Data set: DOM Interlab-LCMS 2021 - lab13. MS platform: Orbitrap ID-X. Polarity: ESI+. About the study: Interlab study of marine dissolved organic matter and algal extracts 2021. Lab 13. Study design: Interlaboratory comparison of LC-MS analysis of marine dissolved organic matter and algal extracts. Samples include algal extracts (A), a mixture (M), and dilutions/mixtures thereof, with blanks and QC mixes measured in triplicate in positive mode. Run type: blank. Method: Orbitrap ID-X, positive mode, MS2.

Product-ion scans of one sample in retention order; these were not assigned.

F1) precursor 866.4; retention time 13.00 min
strong (>30%): 583.8 866.4
medium (5-30%): 135.7 159.3 160.0 173.5 271.3 327.9 329.4 396.3 495.4 584.8 609.9 610.9

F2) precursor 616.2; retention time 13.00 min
strong (>30%): 89.1 133.2 415.7 416.7 616.1 616.2
medium (5-30%): 87.1 90.2 134.2 177.3 178.3 417.7 599.1
weak (<5%): 85.2

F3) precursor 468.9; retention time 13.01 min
strong (>30%): 89.1 133.2 283.5 451.8
medium (5-30%): 71.2 85.2 130.2 177.3 239.4 257.5 284.5 452.8 468.9
weak (<5%): 301.6

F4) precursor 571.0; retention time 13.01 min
strong (>30%): 89.1 133.2 371.6 571.0
medium (5-30%): 134.2 177.3 283.5 372.6 554.0 555.0
weak (<5%): 87.1 90.2 221.4 327.5

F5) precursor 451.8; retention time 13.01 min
strong (>30%): 89.1 133.2 239.4
medium (5-30%): 71.2 85.2 145.3 163.3 177.3 195.3 283.5 435.8
weak (<5%): 155.2 197.4 217.3

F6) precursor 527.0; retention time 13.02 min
strong (>30%): 89.1 133.2 327.5
medium (5-30%): 130.2 173.5 177.3 283.5 328.5 509.9 527.0
weak (<5%): 134.2 221.4 239.4 510.9

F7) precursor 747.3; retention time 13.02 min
strong (>30%): 89.1 133.2 547.9 747.3
medium (5-30%): 87.1 90.2 134.2 173.5 177.3 221.4 548.9
weak (<5%): 131.2 283.5 503.8

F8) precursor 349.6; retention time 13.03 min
strong (>30%): 89.1 151.2 333.6 349.6
medium (5-30%): 71.2 85.2 133.2 173.5
weak (<5%): 87.1 91.1 107.2 130.2 147.2 333.7

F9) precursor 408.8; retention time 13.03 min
strong (>30%): 89.1 133.2 195.3
medium (5-30%): 71.2 90.2 107.2 134.2 151.2 177.3 196.3 251.3 408.7
weak (<5%): 197.4 391.7

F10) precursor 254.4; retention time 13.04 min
strong (>30%): 198.3 254.4
medium (5-30%): 173.5 173.5
weak (<5%): 64.9 83.1 83.8 91.1 93.6 108.2 161.3 194.9 231.0 254.5

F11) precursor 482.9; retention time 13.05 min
strong (>30%): 89.1 133.2 283.5
medium (5-30%): 130.2 177.3 284.5 465.8 482.9
weak (<5%): 71.2 90.2 173.5 195.3 239.4 466.8

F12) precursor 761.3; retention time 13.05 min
strong (>30%): 133.2 173.5
medium (5-30%): 89.1 173.5 177.3 207.7 215.4 243.3 260.0 270.9 335.6 368.0 547.9 761.3

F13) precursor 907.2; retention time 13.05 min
strong (>30%): 583.8 840.3
medium (5-30%): 221.3 225.3 281.3 299.4 300.4 355.4 356.4 359.4 360.4 429.5 430.5 866.4

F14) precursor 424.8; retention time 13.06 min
strong (>30%): 89.1 133.2 239.4 240.4 408.7
medium (5-30%): 71.2 85.2 90.2 130.2 134.2 173.5 177.3 409.7
weak (<5%): 258.5

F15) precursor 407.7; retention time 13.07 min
strong (>30%): 89.1 133.2 195.3
medium (5-30%): 71.2 85.2 130.2 149.2 151.2 173.5 173.5 177.3 239.4 363.7 407.7

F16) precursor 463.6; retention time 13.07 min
strong (>30%): 223.3 225.3 281.3 299.4
medium (5-30%): 149.2 167.2 173.5 224.3 282.3 285.3 297.4 300.4 355.4 356.4

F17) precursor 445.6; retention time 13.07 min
strong (>30%): 91.1 149.2 359.4 360.4
medium (5-30%): 73.1 114.2 146.9 167.2 173.5 225.3 325.3 341.4 429.5 430.5

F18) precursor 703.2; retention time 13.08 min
strong (>30%): 89.1 133.2 503.8 703.2
medium (5-30%): 87.1 130.2 131.2 134.2 173.5 177.3 221.4 504.8
weak (<5%): 283.5 459.7

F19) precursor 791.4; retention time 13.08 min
strong (>30%): 89.1 133.2 592.9
medium (5-30%): 87.1 134.2 173.5 173.5 173.6 177.3 257.8 362.0 591.9 594.0 787.0

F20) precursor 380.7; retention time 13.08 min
strong (>30%): 89.1 133.2 195.3 363.7
medium (5-30%): 71.2 85.2 107.2 130.2 151.2 177.3 196.3 364.7
weak (<5%): 90.2 257.5

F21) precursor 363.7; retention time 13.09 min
strong (>30%): 89.1 133.2 195.3
medium (5-30%): 71.2 85.2 151.2 177.3 363.7
weak (<5%): 73.1 90.2 107.2 130.2 173.5 185.3

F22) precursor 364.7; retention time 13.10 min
strong (>30%): 89.1 151.2 173.5 185.3
medium (5-30%): 71.2 85.2 90.2 130.2 133.2 134.2 195.3 196.3 319.6 364.7

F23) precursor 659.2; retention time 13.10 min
strong (>30%): 89.1 133.2 177.3 459.7 659.2
medium (5-30%): 87.1 130.2 134.2 221.4 460.7
weak (<5%): 90.2 283.5 371.6 415.7

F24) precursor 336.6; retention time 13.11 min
strong (>30%): 89.1 151.2 319.6
medium (5-30%): 71.2 85.2 107.2 133.2 320.6
weak (<5%): 69.1 73.1 90.2 130.2 152.3 257.5

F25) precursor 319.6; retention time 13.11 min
strong (>30%): 71.2 89.1 151.2
medium (5-30%): 85.2 133.2 278.5 279.4
weak (<5%): 90.2 107.2 130.2 166.3 319.6

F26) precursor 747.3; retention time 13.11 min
strong (>30%): 89.1 133.2 547.9 747.3
medium (5-30%): 87.1 130.2 177.3 221.4 548.9
weak (<5%): 90.2 131.2 134.2 173.5 283.5

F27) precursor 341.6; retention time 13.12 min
strong (>30%): 341.6
medium (5-30%): 86.1 103.2
weak (<5%): 85.2 173.5 256.2 281.6 282.6 301.4 311.4 341.7 341.7 341.7

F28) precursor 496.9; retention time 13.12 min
strong (>30%): 89.1 133.2 283.5
medium (5-30%): 103.1 130.2 173.5 177.3 239.4 284.5 297.4 479.9 496.9
weak (<5%): 195.3 480.9

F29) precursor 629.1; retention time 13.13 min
strong (>30%): 89.1 133.2 173.5 177.3 415.7 629.1
medium (5-30%): 87.1 101.6 228.3 255.5 416.7 588.1 589.1 629.0

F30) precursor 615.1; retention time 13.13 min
strong (>30%): 89.1 133.2 177.3 415.7 615.1
medium (5-30%): 130.2 134.2 221.4 327.5 416.7
weak (<5%): 87.1 90.2 283.5 371.6

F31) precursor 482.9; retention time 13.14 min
strong (>30%): 89.1 133.2 283.5
medium (5-30%): 71.2 177.3 284.5 465.8 466.8 482.9
weak (<5%): 85.2 90.2 134.2 195.3 239.4

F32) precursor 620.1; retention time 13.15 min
strong (>30%): 620.1
medium (5-30%): 173.5
weak (<5%): 86.5 97.5 105.1 152.8 186.8 214.6 239.8 298.3 444.4 483.7 531.9 620.1

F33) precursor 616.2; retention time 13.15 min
strong (>30%): 89.1 133.2 415.7 416.7 616.1
medium (5-30%): 87.1 90.2 134.2 177.3 178.3 417.7 616.2
weak (<5%): 130.2 221.4

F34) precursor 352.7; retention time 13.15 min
strong (>30%): 67.1 81.2 95.2 109.2 335.6 352.7
medium (5-30%): 69.1 83.2 97.2 121.2 123.2 173.5 317.6 336.6

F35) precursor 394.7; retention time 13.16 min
strong (>30%): 89.1 133.2 195.3 196.3 378.7
medium (5-30%): 71.2 85.2 90.2 134.2 151.2 177.3 197.3 379.7 379.7

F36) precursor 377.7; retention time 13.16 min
strong (>30%): 71.2 89.1 133.2 195.3
medium (5-30%): 85.2 107.2 130.2 151.2 173.5 177.3 377.7
weak (<5%): 90.2 149.2 196.3

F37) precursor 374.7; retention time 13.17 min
strong (>30%): 374.7
medium (5-30%): 81.0 91.1 130.1 173.5
weak (<5%): 64.9 77.7 78.8 83.7 110.1 154.8 158.0 181.4

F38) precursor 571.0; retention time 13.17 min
strong (>30%): 89.1 133.2 371.6
medium (5-30%): 130.2 134.2 177.3 283.5 327.5 372.6 571.0
weak (<5%): 87.1 90.2 221.4 554.0

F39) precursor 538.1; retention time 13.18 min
strong (>30%): 281.6 282.6 299.6 538.1
medium (5-30%): 283.6 300.6

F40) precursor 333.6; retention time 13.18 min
strong (>30%): 71.2 85.2 89.1 151.2
medium (5-30%): 107.2 130.1 130.2 133.2 152.3 165.2 173.5
weak (<5%): 69.1 90.2 333.6

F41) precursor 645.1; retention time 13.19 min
strong (>30%): 89.1 133.2 177.3 459.7 645.1
medium (5-30%): 87.1 173.5 221.4 415.7 460.7 628.1
weak (<5%): 134.2 309.5 371.6

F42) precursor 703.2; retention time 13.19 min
strong (>30%): 89.1 133.2 503.8 703.2
medium (5-30%): 87.1 130.2 134.2 177.3 221.4 504.8
weak (<5%): 90.2 131.2 173.5 459.7

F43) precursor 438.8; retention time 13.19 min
strong (>30%): 89.1 133.2 239.4
medium (5-30%): 177.3 240.4 421.8
weak (<5%): 71.2 85.2 134.2 151.2 195.3 422.8

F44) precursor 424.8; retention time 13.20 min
strong (>30%): 89.1 133.2 239.4
medium (5-30%): 177.3 195.3 240.4 407.7
weak (<5%): 71.2 130.2 151.2 247.4 408.7 410.4 424.4

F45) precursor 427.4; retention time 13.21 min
strong (>30%): 427.4 427.7
medium (5-30%): 173.5
weak (<5%): 167.3 189.2 247.4 250.4 276.3 301.4 315.4 386.6 412.4 427.6 427.7

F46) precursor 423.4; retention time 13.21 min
strong (>30%): 423.4
medium (5-30%): 239.4 423.6
weak (<5%): 89.1 109.2 127.2 128.2 133.2 195.3 250.4 381.3 408.4 423.4 423.4

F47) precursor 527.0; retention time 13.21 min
strong (>30%): 89.1 133.2 327.5
medium (5-30%): 130.2 173.5 177.3 328.5 527.0
weak (<5%): 90.2 134.2 221.4 239.4 283.5 509.9

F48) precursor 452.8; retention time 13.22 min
strong (>30%): 89.1 133.2 239.4
medium (5-30%): 177.3 195.3 240.4 253.4 435.8
weak (<5%): 71.2 87.1 103.1 151.2 207.3 453.0

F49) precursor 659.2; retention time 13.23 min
strong (>30%): 89.1 133.2 177.3 459.7 659.2
medium (5-30%): 87.1 130.2 173.5 221.4 460.7
weak (<5%): 90.2 134.2 415.7 642.1

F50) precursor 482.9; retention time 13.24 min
strong (>30%): 89.1 133.2 283.5
medium (5-30%): 130.2 177.3 284.5 482.9
weak (<5%): 90.2 134.2 195.3 239.4 465.8

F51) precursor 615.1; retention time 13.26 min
strong (>30%): 89.1 133.2 177.3 415.7 615.1
medium (5-30%): 87.1 130.2 221.4 371.6 416.7
weak (<5%): 134.2 173.5 327.5 598.0

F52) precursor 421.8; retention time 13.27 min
strong (>30%): 89.1 133.2 195.3 239.4
medium (5-30%): 71.2 113.2 151.2 173.5 177.3 240.4
weak (<5%): 87.1 130.2 149.2 377.7

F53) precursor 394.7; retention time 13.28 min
strong (>30%): 89.1 195.3
medium (5-30%): 133.2 151.2 177.3 196.3
weak (<5%): 107.2 130.2

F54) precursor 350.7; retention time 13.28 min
strong (>30%): 89.1 151.2
medium (5-30%): 133.2 152.3
weak (<5%): 71.2 85.2 90.2 107.2 130.2

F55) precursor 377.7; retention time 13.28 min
strong (>30%): 89.1 133.2 195.3
medium (5-30%): 107.2 151.2 177.3 196.3
weak (<5%): 71.2 85.2 87.1 90.2 130.2 134.2

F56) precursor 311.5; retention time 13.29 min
strong (>30%): 135.2 161.3 311.5
medium (5-30%): 162.3 173.5 177.2
weak (<5%): 105.1 147.2 203.3 255.4 270.5

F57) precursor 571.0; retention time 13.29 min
strong (>30%): 89.1 133.2 372.6 373.6
medium (5-30%): 87.1 90.2 91.2 134.2 135.2 173.5 177.3 178.3 371.6 374.6

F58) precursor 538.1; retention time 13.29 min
strong (>30%): 281.6 282.6 299.6 538.1
medium (5-30%): 283.6 300.6
weak (<5%): 173.5

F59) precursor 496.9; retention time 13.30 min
strong (>30%): 89.1 133.2 283.5
medium (5-30%): 177.3 239.4 284.5 496.9
weak (<5%): 87.1 90.2 134.2 195.3 197.4 479.9 480.9

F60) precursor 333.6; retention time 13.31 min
strong (>30%): 89.1 151.2
medium (5-30%): 71.2 85.2 107.2 130.2 133.2
weak (<5%): 90.2 130.1 152.3 165.2 173.5 333.5 333.7

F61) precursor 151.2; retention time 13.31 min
strong (>30%): 89.1
medium (5-30%): 78.1 87.1 89.6 98.6 114.1 132.1 151.3 151.3
weak (<5%): 107.2 110.1 128.1 151.2 151.2

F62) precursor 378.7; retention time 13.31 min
strong (>30%): 89.1 133.2 195.3 196.3
medium (5-30%): 71.2 87.1 90.2 107.2 134.2 151.2 250.3 332.6 338.7 378.7

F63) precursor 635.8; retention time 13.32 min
strong (>30%): 635.8
medium (5-30%): 115.2 117.2 173.3 173.5 173.5
weak (<5%): 122.3 237.0 249.2 424.3 454.1 505.2 555.9 636.0

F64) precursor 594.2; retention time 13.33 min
strong (>30%): 309.6 310.6 327.7 594.2
medium (5-30%): 173.5 311.6 328.7

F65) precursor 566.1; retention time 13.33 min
strong (>30%): 282.6 283.6 299.6 300.6 309.6 310.6 310.6 311.6 328.7
medium (5-30%): 146.9 281.6 282.6 312.6 327.7

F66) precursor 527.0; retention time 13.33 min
strong (>30%): 89.1 133.2 327.5 328.5
medium (5-30%): 90.2 130.2 134.2 173.5 177.3 178.3 239.4 329.5 510.9
weak (<5%): 283.5

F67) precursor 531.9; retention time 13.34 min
strong (>30%): 531.9 532.0
weak (<5%): 89.1 112.8 146.8 146.9 146.9 151.2 168.1 173.5 239.0 320.8 331.1 347.9

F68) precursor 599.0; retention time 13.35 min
strong (>30%): 255.5
medium (5-30%): 89.1 133.2 173.5 256.5 582.0 599.0
weak (<5%): 87.1 173.5 583.0

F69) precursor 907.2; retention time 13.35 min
strong (>30%): 583.8 840.3 841.3
medium (5-30%): 146.9 299.4 355.4 356.4 357.4 359.4 360.4 429.5 430.5 431.5 584.8

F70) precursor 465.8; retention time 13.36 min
strong (>30%): 89.1 133.2 173.5 239.4 283.5 425.4
medium (5-30%): 87.1 130.2 173.5 177.3 195.3 211.4 421.8
weak (<5%): 255.5

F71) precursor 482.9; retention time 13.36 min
strong (>30%): 89.1 133.2 283.5
medium (5-30%): 130.2 177.3 284.5 465.8 482.9
weak (<5%): 90.2 134.2 195.3 239.4 466.8

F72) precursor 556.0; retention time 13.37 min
strong (>30%): 89.1 133.2 371.6
medium (5-30%): 173.5 177.3 255.5 256.5 327.5 511.0 540.0
weak (<5%): 87.1 130.2 255.5 283.5

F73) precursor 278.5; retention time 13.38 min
strong (>30%): 151.2 166.3 278.5
medium (5-30%): 219.3
weak (<5%): 167.3

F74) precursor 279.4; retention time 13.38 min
strong (>30%): 166.3 167.3 219.3 279.4 279.5
medium (5-30%): 151.2 152.2 201.2
weak (<5%): 173.2 173.5 220.3

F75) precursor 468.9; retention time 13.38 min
strong (>30%): 89.1 133.2 283.5 468.9
medium (5-30%): 81.2 130.2 173.5 177.3 239.4 284.5 451.8
weak (<5%): 69.1 195.3 468.9

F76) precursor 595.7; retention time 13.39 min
strong (>30%): 281.3 299.4 355.4
medium (5-30%): 91.1 173.5 223.3 225.3 282.3 285.3 297.4 298.4 300.4 322.4 356.4

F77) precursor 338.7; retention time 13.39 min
strong (>30%): 338.7
medium (5-30%): 69.1 83.2 97.2 299.4 303.6 321.6
weak (<5%): 71.2 72.2 81.2 95.2 109.2 135.3 281.3

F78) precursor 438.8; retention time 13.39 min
strong (>30%): 89.1 133.2 239.4
medium (5-30%): 177.3 240.4 421.8
weak (<5%): 130.2 151.2 195.3

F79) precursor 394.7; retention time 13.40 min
strong (>30%): 89.1 133.2 195.3 196.3
medium (5-30%): 90.2 107.2 134.2 151.2 177.3 197.3 378.7
weak (<5%): 130.2 152.3 178.3

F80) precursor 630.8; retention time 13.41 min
strong (>30%): 299.4 355.4
medium (5-30%): 114.2 223.3 225.3 285.3 297.4 300.4 356.4 359.4 371.5 372.5 373.5 429.5

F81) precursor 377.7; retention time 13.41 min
strong (>30%): 89.1 133.2 195.3
medium (5-30%): 107.2 130.2 151.2 173.5 177.3 196.3
weak (<5%): 71.2 85.2 90.2 134.2 255.5

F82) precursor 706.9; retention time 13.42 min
strong (>30%): 223.3 285.3 355.4 357.4 359.4 371.5 415.5
medium (5-30%): 91.1 173.5 225.3 299.4 345.3 360.4 416.5

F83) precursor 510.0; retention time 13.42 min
strong (>30%): 253.5 254.5 255.5 255.5 282.6 283.6
medium (5-30%): 89.1 254.5 271.5 272.5 281.6 282.6 283.5 300.6

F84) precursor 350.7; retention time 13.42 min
strong (>30%): 89.1 151.2 152.3
medium (5-30%): 71.2 81.2 90.2 95.2 130.2 133.2 173.5 310.6 335.6
weak (<5%): 109.2 134.2

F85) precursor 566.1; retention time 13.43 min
strong (>30%): 281.6 282.6 309.6 310.6 327.7 566.1
medium (5-30%): 283.6 299.6 300.6 311.6 328.7
weak (<5%): 146.8 548.1

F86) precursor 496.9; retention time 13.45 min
strong (>30%): 89.1 133.2 283.5 284.5
medium (5-30%): 90.2 134.2 173.5 177.3 195.3 239.4 285.5 327.5 480.9 481.9

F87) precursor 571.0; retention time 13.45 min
strong (>30%): 89.1 133.2 177.3 371.6 571.0
medium (5-30%): 85.2 130.2 134.2 221.4 283.5 327.5 372.6 554.0 555.0

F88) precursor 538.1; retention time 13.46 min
strong (>30%): 281.6 282.6 299.6
medium (5-30%): 283.6 300.6 538.1
weak (<5%): 173.5

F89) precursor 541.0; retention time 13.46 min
strong (>30%): 89.1 133.2 327.5
medium (5-30%): 101.2 130.2 134.2 173.5 177.3 239.4 254.5 328.5 510.0 541.0 541.1

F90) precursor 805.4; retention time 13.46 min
strong (>30%): 89.1 133.2 173.5 177.3 591.9 592.9 805.4
medium (5-30%): 87.1 134.2 173.5 205.5 306.8 314.0 517.9

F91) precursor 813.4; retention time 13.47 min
strong (>30%): 313.6 552.1 553.1
medium (5-30%): 173.5 239.5 314.6 539.8 540.8
weak (<5%): 95.2 109.2 123.2 191.2 331.6 465.7
